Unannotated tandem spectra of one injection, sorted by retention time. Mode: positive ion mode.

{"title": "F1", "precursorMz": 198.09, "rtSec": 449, "ms2": {"69.90": 133, "71.94": 169, "109.92": 78, "123.91": 113, "124.99": 50, "133.93": 49, "137.05": 47, "141.06": 157, "142.07": 39, "150.93": 57, "151.98": 201, "152.97": 47, "154.99": 35, "156.05": 46, "164.96": 95, "165.91": 113, "169.04": 999, "170.04": 210, "179.19": 238, "180.05": 527, "181.00": 170, "198.17": 80}}

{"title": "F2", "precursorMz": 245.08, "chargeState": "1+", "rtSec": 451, "ms2": {"119.98": 999, "125.06": 65, "171.09": 377, "180.99": 298, "184.53": 50, "185.18": 71, "188.20": 78, "192.09": 87, "198.29": 125, "199.13": 97, "201.01": 77, "202.90": 54, "209.04": 55, "212.03": 109, "213.11": 512, "216.16": 104, "217.14": 939, "226.13": 919, "227.14": 697, "228.11": 110, "231.09": 56, "245.05": 108}}

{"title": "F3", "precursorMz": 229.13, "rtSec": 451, "ms2": {"69.98": 92, "116.01": 62, "118.00": 47, "150.89": 61, "154.19": 67, "154.91": 293, "169.04": 86, "175.10": 154, "176.06": 100, "181.08": 169, "182.99": 832, "187.12": 44, "193.07": 331, "194.09": 153, "197.08": 289, "198.98": 84, "200.17": 64, "201.09": 269, "210.35": 516, "211.06": 999, "212.12": 352, "228.97": 49}}

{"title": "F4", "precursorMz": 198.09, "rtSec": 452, "ms2": {"69.93": 136, "71.92": 208, "85.96": 58, "109.06": 61, "110.01": 127, "123.99": 99, "124.99": 46, "134.16": 60, "140.94": 197, "142.00": 57, "151.10": 49, "152.02": 181, "153.05": 83, "155.99": 60, "165.03": 123, "165.94": 169, "169.04": 999, "170.15": 279, "178.99": 255, "180.02": 659, "181.06": 181, "198.07": 75}}

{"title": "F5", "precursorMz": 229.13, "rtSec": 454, "ms2": {"69.86": 65, "116.13": 33, "117.82": 55, "150.98": 70, "154.08": 48, "154.89": 206, "168.90": 84, "172.99": 55, "175.20": 100, "176.08": 86, "181.06": 181, "183.02": 999, "185.09": 40, "187.05": 70, "193.05": 127, "194.10": 216, "196.93": 342, "198.95": 75, "200.94": 356, "210.34": 274, "211.05": 827, "212.09": 468}}

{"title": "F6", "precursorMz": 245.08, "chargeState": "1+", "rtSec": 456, "ms2": {"113.02": 53, "119.98": 909, "124.96": 114, "128.88": 52, "171.01": 393, "180.91": 210, "183.02": 82, "184.91": 177, "188.12": 53, "188.96": 62, "191.80": 104, "198.91": 195, "200.30": 114, "203.06": 95, "211.94": 105, "213.07": 466, "216.55": 249, "217.17": 835, "226.12": 999, "227.09": 781, "228.02": 162, "244.97": 150}}

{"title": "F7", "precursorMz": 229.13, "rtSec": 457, "ms2": {"69.95": 92, "118.06": 60, "118.92": 46, "151.00": 106, "154.01": 35, "154.90": 217, "168.93": 71, "172.95": 36, "174.98": 171, "176.11": 74, "181.06": 131, "183.00": 659, "184.08": 44, "184.98": 44, "192.98": 290, "194.09": 125, "196.93": 320, "199.04": 49, "200.95": 355, "210.02": 237, "211.07": 999, "212.06": 393}}

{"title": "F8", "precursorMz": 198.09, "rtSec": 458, "ms2": {"69.90": 123, "71.92": 143, "85.91": 50, "96.85": 49, "110.01": 106, "123.99": 108, "134.06": 54, "137.04": 42, "140.98": 209, "151.03": 52, "151.99": 206, "153.06": 82, "154.14": 46, "155.99": 75, "164.89": 71, "165.94": 171, "169.02": 999, "169.99": 259, "179.14": 195, "180.04": 599, "181.01": 134, "198.10": 65}}

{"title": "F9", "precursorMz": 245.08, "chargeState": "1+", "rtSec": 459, "ms2": {"119.96": 999, "124.92": 120, "153.99": 71, "171.04": 411, "181.07": 354, "182.87": 97, "185.18": 76, "187.00": 64, "191.99": 95, "198.31": 99, "199.07": 115, "200.15": 124, "200.94": 83, "209.12": 69, "212.17": 109, "213.12": 502, "216.20": 70, "217.05": 998, "226.09": 977, "227.15": 869, "228.05": 250, "244.98": 88}}

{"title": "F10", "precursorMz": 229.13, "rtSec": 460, "ms2": {"69.94": 114, "117.88": 79, "136.95": 47, "151.00": 59, "154.88": 366, "168.91": 96, "173.04": 84, "175.18": 87, "176.12": 116, "181.03": 166, "183.00": 895, "184.12": 46, "185.10": 45, "187.09": 54, "192.96": 136, "194.12": 141, "197.02": 346, "199.02": 60, "201.10": 341, "210.28": 210, "210.97": 999, "212.01": 439}}

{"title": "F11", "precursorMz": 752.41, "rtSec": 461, "ms2": {"265.06": 245, "357.49": 281, "526.52": 197, "569.82": 314, "613.11": 256, "631.77": 191, "635.52": 252, "694.90": 357, "702.82": 274, "708.12": 373, "709.21": 330, "712.62": 999, "714.08": 292, "716.09": 235, "720.31": 270, "731.61": 306, "733.57": 235, "734.55": 217, "738.56": 196, "739.30": 217, "740.32": 312, "741.26": 490}}

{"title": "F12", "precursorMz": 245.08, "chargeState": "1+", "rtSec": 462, "ms2": {"119.95": 932, "168.95": 52, "171.03": 447, "181.03": 191, "184.08": 52, "184.95": 168, "186.13": 57, "188.98": 53, "192.03": 101, "198.06": 53, "199.05": 227, "199.88": 85, "201.10": 128, "202.23": 63, "212.31": 137, "213.03": 487, "216.22": 139, "217.08": 915, "226.16": 999, "227.04": 820, "228.44": 164, "245.01": 77}}

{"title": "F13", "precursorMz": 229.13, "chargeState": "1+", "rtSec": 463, "ms2": {"69.84": 114, "117.89": 66, "151.09": 65, "155.00": 258, "169.10": 42, "171.06": 48, "173.05": 40, "175.06": 132, "176.07": 158, "181.04": 166, "182.97": 844, "184.97": 49, "186.51": 49, "193.18": 218, "194.17": 98, "196.93": 358, "198.14": 45, "199.02": 48, "201.09": 264, "210.26": 318, "211.10": 999, "212.10": 331}}

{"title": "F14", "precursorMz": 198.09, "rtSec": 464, "ms2": {"69.92": 115, "71.90": 214, "109.26": 55, "109.99": 74, "112.87": 44, "124.10": 86, "133.92": 53, "137.00": 41, "138.03": 44, "141.02": 221, "151.00": 55, "152.05": 219, "153.08": 50, "156.02": 70, "165.06": 103, "165.92": 121, "169.01": 999, "170.03": 243, "178.99": 199, "180.00": 622, "181.01": 171, "198.16": 41}}

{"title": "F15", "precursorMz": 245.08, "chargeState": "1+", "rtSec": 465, "ms2": {"119.94": 849, "125.03": 60, "131.89": 51, "167.36": 48, "170.96": 378, "181.05": 183, "185.05": 69, "189.07": 55, "192.01": 127, "196.97": 57, "198.23": 106, "199.07": 111, "200.18": 119, "201.16": 107, "212.03": 134, "213.10": 419, "215.00": 49, "216.98": 999, "226.10": 804, "227.05": 858, "228.11": 235, "244.97": 81}}

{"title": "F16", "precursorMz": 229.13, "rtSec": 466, "ms2": {"69.92": 100, "115.95": 44, "117.89": 56, "150.95": 77, "154.22": 59, "155.02": 344, "169.04": 43, "174.68": 74, "176.09": 105, "181.04": 156, "183.02": 860, "185.21": 64, "192.98": 179, "194.02": 112, "197.01": 506, "199.10": 79, "200.18": 52, "201.16": 291, "210.35": 262, "211.03": 999, "212.15": 430, "229.13": 46}}

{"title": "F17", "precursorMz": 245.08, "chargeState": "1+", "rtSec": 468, "ms2": {"119.89": 766, "124.97": 53, "170.48": 74, "171.11": 195, "180.95": 210, "183.03": 52, "183.94": 65, "184.99": 85, "198.06": 58, "199.01": 124, "200.04": 63, "201.19": 86, "203.06": 51, "209.11": 49, "212.19": 137, "213.01": 294, "215.94": 88, "217.12": 659, "226.11": 631, "227.03": 999, "228.09": 206, "244.92": 67}}

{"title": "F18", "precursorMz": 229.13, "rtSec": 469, "ms2": {"69.97": 97, "105.09": 34, "109.02": 38, "117.91": 80, "151.04": 67, "155.01": 310, "169.19": 62, "172.86": 37, "175.18": 186, "176.13": 83, "181.09": 198, "182.95": 909, "187.07": 76, "191.49": 36, "193.07": 265, "194.16": 204, "197.03": 406, "199.06": 68, "200.93": 340, "210.14": 363, "211.05": 999, "212.02": 386}}

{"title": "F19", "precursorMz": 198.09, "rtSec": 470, "ms2": {"69.94": 150, "71.88": 197, "85.88": 45, "110.01": 115, "123.10": 55, "124.04": 109, "138.03": 66, "141.02": 195, "142.04": 61, "151.15": 55, "152.05": 228, "153.00": 57, "154.03": 48, "155.88": 69, "164.88": 106, "165.94": 163, "169.02": 999, "170.04": 282, "178.95": 264, "179.98": 615, "181.03": 178, "198.11": 84}}

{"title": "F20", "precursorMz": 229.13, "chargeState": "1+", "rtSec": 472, "ms2": {"69.87": 122, "117.93": 77, "150.87": 85, "153.98": 62, "154.95": 279, "168.90": 67, "175.10": 124, "176.10": 116, "181.04": 173, "182.99": 999, "184.18": 60, "185.15": 60, "187.08": 62, "193.01": 297, "194.22": 132, "197.04": 349, "199.05": 57, "200.26": 56, "201.07": 403, "210.37": 565, "211.07": 967, "212.08": 528}}

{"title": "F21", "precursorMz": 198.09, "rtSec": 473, "ms2": {"69.92": 117, "71.80": 167, "85.89": 39, "110.02": 90, "123.98": 117, "134.01": 49, "137.02": 38, "137.86": 34, "140.98": 193, "151.02": 63, "152.01": 230, "152.93": 54, "156.08": 47, "162.91": 39, "165.00": 57, "165.94": 135, "168.97": 999, "170.07": 278, "179.18": 265, "179.98": 499, "181.02": 161, "198.06": 61}}

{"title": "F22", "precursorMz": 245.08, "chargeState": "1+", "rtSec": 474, "ms2": {"119.99": 592, "125.04": 78, "130.87": 56, "131.97": 47, "152.98": 62, "171.03": 303, "180.97": 203, "183.15": 51, "184.99": 67, "186.14": 46, "191.92": 42, "198.40": 62, "199.12": 129, "200.01": 54, "201.04": 78, "212.95": 437, "216.08": 51, "217.10": 665, "226.14": 729, "227.07": 999, "228.09": 156, "244.96": 51}}

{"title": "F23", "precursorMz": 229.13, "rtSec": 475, "ms2": {"69.83": 80, "104.88": 49, "117.86": 56, "150.92": 50, "154.91": 306, "168.87": 77, "175.16": 52, "176.14": 103, "181.05": 202, "183.00": 999, "184.98": 67, "186.04": 45, "187.03": 57, "193.13": 204, "194.22": 106, "196.97": 579, "199.02": 74, "200.99": 356, "210.26": 301, "211.02": 958, "212.07": 372, "229.03": 50}}

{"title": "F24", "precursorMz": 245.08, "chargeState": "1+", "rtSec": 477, "ms2": {"119.91": 656, "125.01": 55, "171.06": 405, "181.03": 239, "183.02": 52, "185.12": 76, "189.10": 46, "192.32": 50, "198.09": 89, "199.13": 82, "200.02": 44, "201.03": 76, "209.10": 44, "211.97": 76, "212.99": 464, "215.05": 73, "216.02": 108, "217.04": 765, "226.15": 931, "227.07": 999, "228.15": 196, "245.16": 93}}

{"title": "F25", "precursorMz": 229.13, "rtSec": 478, "ms2": {"69.97": 135, "118.01": 75, "140.97": 45, "150.97": 70, "154.11": 76, "154.85": 387, "168.91": 90, "174.98": 207, "176.12": 72, "181.06": 173, "182.98": 932, "186.11": 56, "193.10": 210, "194.20": 160, "197.03": 444, "199.10": 99, "200.03": 47, "200.96": 405, "210.29": 449, "211.09": 999, "212.13": 383, "229.05": 52}}

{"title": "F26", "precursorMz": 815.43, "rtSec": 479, "ms2": {"479.88": 403, "481.00": 224, "493.52": 279, "503.71": 251, "517.35": 311, "537.32": 257, "571.21": 275, "634.47": 351, "683.41": 265, "717.34": 220, "741.49": 292, "742.86": 363, "743.51": 252, "755.23": 976, "757.36": 999, "768.15": 343, "779.19": 242, "782.22": 255, "783.07": 429, "794.90": 551, "796.41": 810, "797.38": 445}}

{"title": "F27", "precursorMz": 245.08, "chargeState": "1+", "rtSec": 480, "ms2": {"119.87": 924, "124.90": 92, "145.07": 61, "153.06": 71, "171.08": 395, "181.06": 201, "183.12": 80, "184.98": 65, "186.04": 78, "191.90": 179, "198.20": 64, "199.05": 190, "200.02": 124, "201.11": 153, "212.25": 131, "213.10": 532, "216.15": 62, "217.02": 973, "226.11": 602, "227.07": 999, "228.16": 192, "245.01": 73}}

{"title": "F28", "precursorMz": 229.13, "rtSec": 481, "ms2": {"69.97": 66, "97.04": 44, "118.05": 82, "150.86": 93, "154.16": 89, "154.99": 237, "169.05": 94, "175.12": 191, "176.12": 88, "181.06": 138, "183.01": 786, "184.17": 58, "185.11": 58, "193.02": 315, "194.10": 182, "197.09": 431, "198.97": 122, "201.12": 327, "210.32": 439, "211.06": 999, "212.03": 394, "229.13": 51}}

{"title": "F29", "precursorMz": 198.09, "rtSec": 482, "ms2": {"69.91": 185, "71.81": 194, "95.03": 52, "109.94": 104, "122.94": 46, "123.97": 139, "134.01": 61, "140.93": 254, "142.06": 58, "151.06": 88, "151.99": 200, "153.07": 61, "153.99": 47, "156.04": 69, "164.97": 100, "166.05": 154, "169.03": 999, "170.05": 253, "179.00": 250, "180.03": 672, "181.01": 189, "198.14": 76}}

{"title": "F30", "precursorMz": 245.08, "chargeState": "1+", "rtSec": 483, "ms2": {"119.97": 938, "124.79": 56, "170.99": 421, "181.08": 238, "182.97": 53, "185.07": 99, "186.20": 88, "191.86": 58, "197.11": 60, "198.17": 88, "199.11": 127, "199.98": 91, "201.07": 91, "212.02": 72, "213.06": 431, "215.03": 60, "216.40": 111, "217.16": 925, "226.07": 761, "227.14": 999, "228.15": 171, "245.21": 56}}

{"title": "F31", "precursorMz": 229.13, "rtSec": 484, "ms2": {"69.91": 85, "108.99": 60, "115.93": 54, "117.95": 79, "151.00": 88, "154.38": 75, "155.04": 370, "169.11": 74, "174.98": 183, "176.03": 136, "180.99": 202, "183.01": 872, "192.45": 58, "193.09": 250, "194.17": 190, "197.04": 427, "198.85": 61, "200.15": 51, "201.02": 477, "210.37": 514, "211.04": 999, "212.13": 485}}

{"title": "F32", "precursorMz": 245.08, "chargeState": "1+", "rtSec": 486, "ms2": {"120.00": 826, "124.97": 63, "171.01": 420, "181.03": 301, "182.89": 72, "184.11": 66, "184.99": 139, "191.95": 72, "197.11": 91, "199.04": 130, "200.17": 191, "201.12": 91, "208.79": 80, "211.97": 60, "213.10": 513, "214.94": 61, "216.33": 90, "217.15": 962, "226.07": 837, "227.18": 999, "228.19": 214, "245.16": 48}}

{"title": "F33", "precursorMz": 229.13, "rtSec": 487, "ms2": {"69.94": 122, "116.05": 37, "117.99": 55, "133.04": 38, "151.06": 46, "154.82": 261, "157.00": 38, "168.95": 46, "175.07": 76, "176.04": 123, "180.95": 133, "182.97": 617, "185.12": 39, "193.08": 152, "194.04": 133, "197.01": 255, "199.00": 45, "200.12": 37, "201.07": 271, "210.18": 252, "211.01": 999, "212.13": 276}}

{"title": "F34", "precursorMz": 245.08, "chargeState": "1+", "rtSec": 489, "ms2": {"119.97": 770, "124.86": 52, "170.94": 397, "181.03": 277, "185.04": 109, "187.13": 50, "188.75": 56, "191.89": 81, "195.10": 69, "196.98": 60, "199.14": 123, "201.15": 116, "208.16": 53, "211.93": 112, "213.05": 470, "215.09": 52, "216.53": 288, "217.20": 639, "226.06": 879, "227.09": 999, "227.96": 166, "245.26": 127}}

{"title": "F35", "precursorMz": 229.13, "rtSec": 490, "ms2": {"69.33": 39, "69.99": 72, "115.98": 62, "118.03": 57, "151.15": 62, "154.92": 415, "168.83": 71, "175.06": 153, "176.10": 144, "181.01": 227, "183.01": 999, "184.99": 39, "187.04": 44, "192.98": 240, "194.17": 200, "197.02": 460, "199.07": 72, "201.06": 267, "210.30": 506, "211.05": 931, "212.02": 397, "229.00": 41}}

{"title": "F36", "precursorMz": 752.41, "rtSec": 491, "ms2": {"456.03": 138, "474.40": 329, "475.32": 124, "483.34": 138, "489.22": 137, "559.49": 140, "618.36": 205, "650.48": 235, "651.56": 174, "679.54": 192, "690.98": 127, "692.37": 210, "694.32": 390, "695.03": 585, "708.08": 415, "708.99": 170, "712.67": 999, "720.24": 283, "722.90": 130, "729.65": 121, "734.67": 155, "740.44": 257}}

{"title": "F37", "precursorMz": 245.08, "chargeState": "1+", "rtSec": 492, "ms2": {"97.00": 61, "119.88": 867, "125.03": 65, "170.95": 372, "181.09": 252, "184.62": 73, "189.06": 59, "191.96": 56, "197.94": 43, "199.01": 208, "200.06": 100, "201.08": 125, "209.07": 54, "212.08": 56, "212.99": 393, "215.85": 59, "217.06": 999, "226.11": 692, "227.13": 982, "228.06": 136, "231.06": 50, "244.99": 119}}

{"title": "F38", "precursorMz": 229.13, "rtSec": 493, "ms2": {"69.91": 103, "116.00": 48, "117.96": 60, "150.94": 65, "154.31": 34, "154.99": 243, "166.66": 34, "168.88": 38, "172.74": 52, "175.09": 139, "176.11": 148, "181.07": 155, "183.02": 989, "185.03": 52, "193.13": 209, "194.04": 199, "196.87": 400, "198.97": 51, "201.08": 337, "210.32": 347, "211.07": 999, "212.03": 461}}

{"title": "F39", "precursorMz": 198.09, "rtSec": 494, "ms2": {"69.42": 54, "70.07": 81, "71.84": 183, "94.89": 46, "109.96": 98, "123.96": 96, "134.01": 53, "137.09": 60, "138.03": 44, "140.88": 223, "141.92": 44, "150.99": 46, "152.03": 245, "153.06": 82, "164.96": 83, "166.01": 160, "169.04": 999, "170.10": 242, "179.01": 250, "180.00": 693, "181.09": 154, "198.10": 78}}

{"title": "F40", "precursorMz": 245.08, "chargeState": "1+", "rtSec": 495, "ms2": {"85.91": 46, "119.96": 712, "124.96": 64, "170.44": 48, "171.06": 394, "175.16": 50, "180.99": 308, "184.94": 86, "186.18": 70, "189.07": 58, "191.91": 156, "198.21": 85, "199.13": 107, "200.07": 66, "201.04": 161, "212.09": 67, "213.08": 561, "216.94": 999, "226.19": 841, "227.05": 875, "228.03": 146, "245.14": 93}}

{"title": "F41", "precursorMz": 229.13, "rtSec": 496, "ms2": {"69.89": 89, "97.95": 56, "108.96": 59, "116.05": 70, "117.97": 69, "150.94": 68, "154.33": 84, "155.02": 285, "175.01": 176, "176.10": 129, "181.11": 177, "182.97": 836, "184.92": 64, "187.23": 66, "193.17": 246, "194.06": 161, "197.00": 485, "198.94": 70, "201.05": 324, "210.35": 539, "211.06": 999, "212.11": 443}}

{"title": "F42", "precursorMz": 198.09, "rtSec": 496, "ms2": {"69.92": 88, "71.81": 227, "85.91": 52, "96.91": 57, "109.92": 97, "112.99": 55, "124.04": 113, "137.02": 72, "141.07": 186, "151.03": 74, "152.00": 193, "153.01": 46, "154.99": 48, "155.98": 66, "164.96": 74, "166.02": 172, "169.01": 999, "170.13": 264, "179.02": 196, "179.99": 698, "181.02": 179, "198.07": 64}}

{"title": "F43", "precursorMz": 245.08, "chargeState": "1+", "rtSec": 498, "ms2": {"119.92": 857, "125.02": 73, "157.02": 63, "171.00": 453, "181.05": 261, "184.99": 137, "188.76": 103, "191.97": 101, "198.11": 97, "199.09": 143, "200.14": 85, "200.97": 133, "212.36": 156, "213.05": 430, "215.14": 70, "216.05": 68, "217.15": 999, "226.09": 897, "227.06": 881, "228.07": 111, "230.77": 76, "245.15": 107}}

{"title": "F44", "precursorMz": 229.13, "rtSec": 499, "ms2": {"69.96": 72, "115.95": 68, "118.09": 56, "151.00": 105, "155.01": 327, "169.00": 56, "172.95": 59, "175.04": 197, "176.18": 95, "181.02": 224, "183.02": 954, "184.24": 51, "185.09": 57, "187.15": 64, "193.00": 182, "194.21": 203, "197.00": 375, "199.03": 108, "200.96": 407, "210.33": 564, "211.04": 999, "212.05": 529}}

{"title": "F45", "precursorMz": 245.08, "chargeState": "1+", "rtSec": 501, "ms2": {"120.02": 825, "124.96": 90, "170.92": 358, "181.01": 304, "183.25": 55, "184.34": 74, "185.06": 75, "186.17": 63, "189.10": 53, "192.01": 89, "199.03": 161, "200.05": 79, "201.05": 97, "203.10": 72, "212.97": 591, "216.39": 78, "217.12": 674, "226.07": 999, "227.08": 840, "228.17": 176, "230.03": 53, "245.04": 93}}

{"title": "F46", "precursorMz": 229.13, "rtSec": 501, "ms2": {"69.89": 98, "117.89": 66, "150.96": 85, "154.91": 301, "169.11": 77, "171.68": 40, "173.02": 52, "175.31": 129, "176.15": 105, "180.99": 145, "182.95": 726, "185.14": 48, "186.00": 44, "186.97": 51, "193.02": 258, "194.08": 172, "196.97": 321, "199.00": 71, "201.10": 341, "210.08": 311, "211.04": 999, "212.13": 372}}

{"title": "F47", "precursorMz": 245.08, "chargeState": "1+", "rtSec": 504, "ms2": {"119.92": 999, "124.98": 123, "156.86": 98, "170.95": 464, "181.03": 285, "183.97": 90, "185.04": 143, "186.23": 81, "191.97": 69, "198.14": 172, "199.19": 145, "200.05": 69, "201.03": 156, "203.01": 84, "212.19": 154, "212.94": 510, "215.18": 66, "217.06": 987, "226.09": 790, "227.00": 934, "228.14": 202, "244.95": 105}}

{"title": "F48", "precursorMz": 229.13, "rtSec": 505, "ms2": {"69.79": 69, "115.99": 53, "117.90": 62, "144.10": 40, "150.93": 51, "154.86": 317, "168.88": 58, "172.91": 41, "175.15": 197, "176.09": 107, "181.01": 167, "182.96": 877, "184.99": 42, "187.11": 49, "193.07": 235, "194.14": 185, "197.03": 370, "198.94": 84, "200.90": 297, "210.20": 289, "211.05": 999, "212.12": 342}}

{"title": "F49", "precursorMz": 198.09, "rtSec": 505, "ms2": {"69.18": 49, "69.94": 75, "71.91": 207, "85.99": 50, "109.91": 100, "124.04": 99, "133.99": 63, "137.00": 45, "141.06": 198, "141.93": 48, "151.17": 106, "152.08": 174, "153.09": 62, "156.06": 69, "165.01": 99, "165.94": 148, "168.96": 999, "170.07": 227, "178.97": 230, "179.95": 650, "181.09": 163, "198.06": 45}}

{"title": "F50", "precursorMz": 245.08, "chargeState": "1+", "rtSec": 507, "ms2": {"99.97": 50, "119.98": 885, "124.98": 76, "171.06": 386, "181.13": 294, "184.02": 52, "184.99": 118, "186.10": 51, "192.05": 91, "198.11": 55, "199.12": 166, "200.13": 87, "201.20": 92, "209.25": 46, "212.18": 92, "213.14": 500, "216.54": 299, "217.16": 688, "226.15": 873, "227.03": 999, "228.07": 136, "244.80": 61}}

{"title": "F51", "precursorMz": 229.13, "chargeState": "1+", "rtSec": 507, "ms2": {"69.91": 95, "86.04": 49, "115.98": 104, "117.95": 84, "150.97": 56, "154.86": 373, "168.12": 52, "168.98": 99, "175.02": 110, "176.06": 173, "181.09": 166, "183.00": 859, "184.98": 85, "187.07": 67, "193.01": 142, "194.04": 96, "196.96": 479, "199.04": 86, "201.15": 426, "210.32": 371, "211.04": 999, "212.11": 449}}

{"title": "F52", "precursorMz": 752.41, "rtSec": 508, "ms2": {"489.89": 164, "501.48": 212, "558.54": 169, "587.13": 345, "595.74": 378, "609.57": 191, "616.35": 160, "632.45": 176, "649.90": 180, "654.66": 137, "669.01": 220, "694.57": 999, "707.32": 159, "708.16": 229, "708.93": 207, "712.66": 240, "720.06": 520, "722.82": 152, "734.51": 155, "736.19": 320, "738.95": 896, "740.88": 473}}

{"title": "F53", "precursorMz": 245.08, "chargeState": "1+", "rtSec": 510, "ms2": {"119.97": 999, "125.11": 76, "170.93": 582, "174.71": 65, "181.01": 269, "183.20": 112, "184.94": 117, "187.07": 103, "188.69": 72, "191.85": 158, "197.21": 74, "199.07": 301, "200.06": 141, "201.17": 85, "202.51": 77, "212.15": 118, "213.05": 503, "215.10": 83, "217.14": 957, "226.29": 860, "227.04": 867, "228.05": 199}}

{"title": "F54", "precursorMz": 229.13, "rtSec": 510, "ms2": {"69.94": 97, "96.98": 50, "118.02": 56, "154.97": 226, "156.84": 55, "168.84": 110, "173.13": 47, "175.12": 139, "175.97": 70, "181.07": 132, "183.09": 900, "187.21": 57, "193.02": 171, "194.08": 157, "196.37": 60, "197.10": 361, "198.93": 112, "200.49": 54, "201.16": 412, "210.36": 307, "211.10": 999, "212.17": 428}}

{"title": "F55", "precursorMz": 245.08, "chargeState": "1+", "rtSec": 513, "ms2": {"119.97": 942, "125.04": 117, "131.06": 58, "169.04": 68, "171.04": 418, "181.05": 331, "184.10": 81, "185.11": 138, "186.14": 92, "192.01": 76, "198.23": 89, "199.10": 152, "199.91": 93, "201.07": 120, "209.06": 58, "212.18": 137, "213.04": 472, "216.96": 999, "226.20": 989, "227.10": 676, "228.14": 116, "245.07": 53}}

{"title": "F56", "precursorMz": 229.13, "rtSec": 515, "ms2": {"69.88": 121, "83.91": 45, "108.95": 43, "118.05": 61, "126.95": 47, "150.96": 65, "155.02": 334, "168.95": 73, "173.06": 62, "175.05": 114, "176.10": 94, "181.06": 181, "182.99": 913, "193.03": 193, "194.17": 171, "196.94": 356, "198.87": 61, "200.03": 50, "201.02": 350, "210.38": 411, "211.06": 999, "212.13": 387}}

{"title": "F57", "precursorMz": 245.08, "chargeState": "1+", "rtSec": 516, "ms2": {"119.87": 947, "124.90": 77, "166.82": 93, "171.02": 353, "181.05": 252, "185.00": 104, "186.55": 77, "188.79": 125, "198.50": 75, "199.17": 162, "199.98": 99, "201.02": 90, "203.08": 69, "209.17": 73, "212.19": 83, "213.02": 505, "216.09": 126, "217.05": 863, "226.06": 939, "227.06": 999, "228.02": 163, "244.92": 68}}

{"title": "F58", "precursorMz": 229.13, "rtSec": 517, "ms2": {"69.91": 115, "98.00": 56, "117.98": 76, "151.02": 49, "152.13": 59, "154.87": 372, "168.93": 83, "173.03": 55, "175.06": 82, "176.11": 131, "180.87": 183, "183.02": 999, "184.03": 49, "187.08": 65, "193.08": 134, "194.14": 160, "197.02": 358, "199.14": 90, "200.98": 403, "210.05": 144, "211.02": 920, "212.03": 384}}

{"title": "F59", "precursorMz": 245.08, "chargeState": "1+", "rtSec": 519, "ms2": {"119.91": 999, "128.92": 57, "170.93": 542, "172.02": 62, "181.06": 229, "184.17": 77, "186.27": 55, "189.13": 70, "191.99": 78, "197.96": 95, "199.11": 189, "200.16": 122, "201.09": 106, "211.94": 68, "212.99": 326, "214.98": 52, "216.23": 88, "217.02": 891, "226.12": 864, "227.07": 677, "228.07": 200, "245.06": 134}}

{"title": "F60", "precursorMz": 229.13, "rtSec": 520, "ms2": {"69.89": 82, "83.96": 50, "98.03": 61, "117.88": 75, "150.76": 71, "154.89": 398, "169.01": 79, "175.39": 64, "176.21": 60, "181.06": 275, "182.98": 977, "184.00": 46, "186.14": 45, "187.05": 63, "193.17": 144, "194.12": 124, "197.04": 368, "199.01": 83, "201.10": 391, "210.44": 335, "211.08": 999, "212.10": 413}}

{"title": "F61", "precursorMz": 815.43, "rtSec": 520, "ms2": {"467.43": 117, "479.33": 167, "481.25": 144, "540.38": 132, "584.01": 156, "591.39": 189, "638.30": 131, "641.63": 168, "651.83": 239, "661.09": 250, "666.13": 145, "672.25": 134, "683.40": 206, "699.69": 139, "707.11": 183, "725.49": 121, "731.22": 169, "757.33": 999, "772.57": 116, "786.80": 142, "796.62": 357, "799.46": 280}}

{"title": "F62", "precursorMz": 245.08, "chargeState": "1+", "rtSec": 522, "ms2": {"119.95": 722, "125.05": 62, "157.27": 51, "170.93": 347, "181.04": 221, "182.99": 68, "185.04": 119, "186.08": 57, "191.76": 158, "197.99": 56, "199.02": 135, "200.09": 114, "200.96": 95, "211.84": 83, "213.08": 399, "215.03": 63, "216.33": 123, "217.04": 658, "226.19": 999, "227.08": 731, "228.02": 124, "245.16": 105}}

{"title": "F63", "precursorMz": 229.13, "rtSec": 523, "ms2": {"69.90": 60, "115.86": 39, "117.83": 42, "135.08": 36, "148.71": 36, "151.06": 44, "154.86": 361, "168.81": 47, "173.03": 43, "175.05": 68, "176.10": 65, "181.04": 177, "182.96": 855, "193.04": 115, "194.17": 144, "196.99": 367, "198.96": 87, "200.12": 43, "201.11": 367, "210.37": 132, "211.09": 999, "211.96": 372}}

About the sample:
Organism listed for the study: Staphylococcus aureus
Instrument: LTQ Orbitrap XL
Preparation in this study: Staphylococcus aureus culture extracts analysed by UPLC-MS on an LTQ Orbitrap XL.
Study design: Method development to monitor quorum sensing inhibition versus growth inhibition in MRSA by UPLC-MS. Tracks agr-regulated metabolites (AIP-I, formylated delta-toxin) and a non-agr metabolite (aureusimine B) over time and under inhibitor treatment.
Study: Targeted and Untargeted Analysis of Secondary Metabolites to Monitor Growth and Quorum Sensing Inhibition for Methicillin-resistant Staphylococcus aureus (MRSA)
Repository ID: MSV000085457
